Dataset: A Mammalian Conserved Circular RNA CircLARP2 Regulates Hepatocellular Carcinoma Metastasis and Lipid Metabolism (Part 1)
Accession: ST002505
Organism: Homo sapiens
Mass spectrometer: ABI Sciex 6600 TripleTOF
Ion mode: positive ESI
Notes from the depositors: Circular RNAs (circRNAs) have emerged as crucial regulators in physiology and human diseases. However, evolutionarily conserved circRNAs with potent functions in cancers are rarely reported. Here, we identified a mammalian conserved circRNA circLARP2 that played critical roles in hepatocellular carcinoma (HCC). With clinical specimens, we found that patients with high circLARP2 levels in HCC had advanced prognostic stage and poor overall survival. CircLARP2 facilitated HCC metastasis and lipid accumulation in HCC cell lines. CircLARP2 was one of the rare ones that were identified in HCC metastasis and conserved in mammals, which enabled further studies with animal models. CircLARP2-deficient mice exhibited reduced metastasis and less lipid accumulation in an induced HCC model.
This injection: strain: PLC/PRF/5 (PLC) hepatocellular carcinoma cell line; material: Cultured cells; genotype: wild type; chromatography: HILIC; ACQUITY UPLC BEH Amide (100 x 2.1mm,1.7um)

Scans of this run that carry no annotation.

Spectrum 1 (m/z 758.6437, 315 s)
+++ [> 33 %]: 268.9977,432.9933,590.9909.

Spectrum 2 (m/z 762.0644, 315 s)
+++ [> 33 %]: 268.9977,433.0079,434.0056,515.0057,516.0075. ++ [8–33 %]: 270.0012,351.0060. + [≤ 8 %]: 186.9984,352.0124.

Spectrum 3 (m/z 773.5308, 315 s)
+++ [> 33 %]: 186.9927,269.0023. ++ [8–33 %]: 104.9861,270.0058,432.9962,434.0173,456.9539,456.9720,515.0184,538.9691,620.9799,702.9760,703.9711. + [≤ 8 %]: 292.9522,350.9981,374.9560,374.9805,514.9833,514.9961,515.9852,516.0139,539.9482,539.9808,621.9783,622.0098.

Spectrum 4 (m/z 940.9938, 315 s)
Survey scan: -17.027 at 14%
+++ [> 33 %]: 448.9718,515.0216,530.9736,612.9833,694.9884,695.0217. ++ [8–33 %]: 268.9862,269.0069,284.9669,284.9764,366.9854,433.0049,515.0344,596.9911,597.0049,613.0251,678.9634,678.9890,679.0183,761.0156,761.0388,776.9727,858.9988. + [≤ 8 %]: 186.9927,202.9734,285.0001,351.0007,366.9423,448.9271,516.0234,528.9938,529.3235,531.1355,595.1831,601.3217,613.1121.

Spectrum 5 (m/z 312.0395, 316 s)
+++ [> 33 %]: 148.0291,148.0445.

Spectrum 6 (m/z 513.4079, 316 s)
+++ [> 33 %]: 186.9831,266.9803.

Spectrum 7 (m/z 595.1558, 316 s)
+++ [> 33 %]: 348.9686.

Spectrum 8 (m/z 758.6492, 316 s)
+++ [> 33 %]: 268.9908,344.9639,430.9226,509.0120,510.0271,512.9000,594.9398.

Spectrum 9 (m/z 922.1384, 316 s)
+++ [> 33 %]: 268.9862,432.9845,433.0196,514.9706,596.9912,597.0427,672.9827,676.0154,676.0374,679.0001,755.0150,761.0001,836.9353,836.9882,837.0207,842.9995,918.9842.

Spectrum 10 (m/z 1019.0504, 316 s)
+++ [> 33 %]: 433.0108,514.9993,678.9964,948.9847. ++ [8–33 %]: 268.9862,351.0113,597.0084,761.0001,784.9564,843.0158,866.9743. + [≤ 8 %]: 186.9850,186.9984,516.0075,598.0182,620.9659,703.0058,843.9994,867.9883,925.0004,925.0303,949.0800,949.9720,950.0240,1007.0707.

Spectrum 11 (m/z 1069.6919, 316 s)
+++ [> 33 %]: 268.9839,269.0000,433.0020,515.0089,679.0220,843.0321,1030.9930. ++ [8–33 %]: 269.9943,351.0113,434.0056,516.0012,596.9980,597.0289,597.0633,678.9744,679.0477,722.0416,761.0001,761.0621,842.9669,843.9871,844.0320,866.9702,867.0157,886.0615,925.0175,925.0646,926.0093,948.9717,949.0237,949.9807,1006.9949,1007.0841,1007.9985,1030.9614,1031.0563.

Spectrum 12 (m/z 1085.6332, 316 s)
+++ [> 33 %]: 269.0023,432.9991,515.0057,591.0012,597.0187,679.0513,754.9919,757.9330,761.0001,840.0319,843.0199,922.0026,922.0283,924.9577,1001.0018,1004.0050.
